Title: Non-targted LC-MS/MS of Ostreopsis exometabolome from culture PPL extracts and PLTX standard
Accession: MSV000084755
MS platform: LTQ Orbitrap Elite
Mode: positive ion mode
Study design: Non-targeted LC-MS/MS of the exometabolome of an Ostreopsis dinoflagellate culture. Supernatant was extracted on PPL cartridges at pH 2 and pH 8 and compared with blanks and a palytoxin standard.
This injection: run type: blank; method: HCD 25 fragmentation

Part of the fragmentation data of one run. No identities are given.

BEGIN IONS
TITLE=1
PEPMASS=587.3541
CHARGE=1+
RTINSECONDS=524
69.0259 4
179.8123 4
184.0403 4
195.9157 4
199.1682 5
219.1718 4
229.7663 4
249.2975 5
258.1884 4
267.1158 4
305.1734 17
323.1695 10
341.1801 13
349.2910 4
421.2406 12
440.1823 5
549.2869 7
584.8608 7
585.3055 100
585.3420 98
END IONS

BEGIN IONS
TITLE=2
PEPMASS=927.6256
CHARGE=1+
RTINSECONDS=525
867.5668 2
869.5812 1
925.6111 6
927.6209 100
END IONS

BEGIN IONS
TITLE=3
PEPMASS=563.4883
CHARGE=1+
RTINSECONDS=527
350.3044 4
362.3167 7
368.3147 6
561.3270 57
561.4101 100
563.4891 9
END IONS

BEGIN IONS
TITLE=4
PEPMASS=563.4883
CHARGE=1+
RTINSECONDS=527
473.3275 5
503.2984 5
525.0648 5
543.3279 12
561.4014 100
563.4924 6
END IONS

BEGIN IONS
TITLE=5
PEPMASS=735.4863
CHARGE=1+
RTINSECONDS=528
735.4857 100
END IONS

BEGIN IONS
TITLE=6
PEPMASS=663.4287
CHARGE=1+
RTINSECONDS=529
545.3655 1
603.4078 10
604.4112 2
663.4285 100
END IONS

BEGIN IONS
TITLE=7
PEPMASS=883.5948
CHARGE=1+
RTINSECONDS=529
109.0651 1
123.0808 1
156.1033 1
184.0724 1
883.5959 100
END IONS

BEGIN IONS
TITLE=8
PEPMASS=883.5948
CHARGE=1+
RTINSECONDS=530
883.5961 100
END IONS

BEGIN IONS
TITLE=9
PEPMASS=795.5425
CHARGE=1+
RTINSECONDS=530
793.5316 1
795.5427 100
END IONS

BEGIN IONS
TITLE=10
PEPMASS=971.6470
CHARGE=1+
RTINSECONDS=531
109.0640 1
123.0800 1
225.1098 1
339.2303 1
971.6488 100
END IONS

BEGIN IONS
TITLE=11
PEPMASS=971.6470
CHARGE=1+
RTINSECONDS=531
971.6477 100
END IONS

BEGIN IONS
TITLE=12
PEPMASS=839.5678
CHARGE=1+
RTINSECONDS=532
184.0727 1
837.5504 1
839.5695 100
END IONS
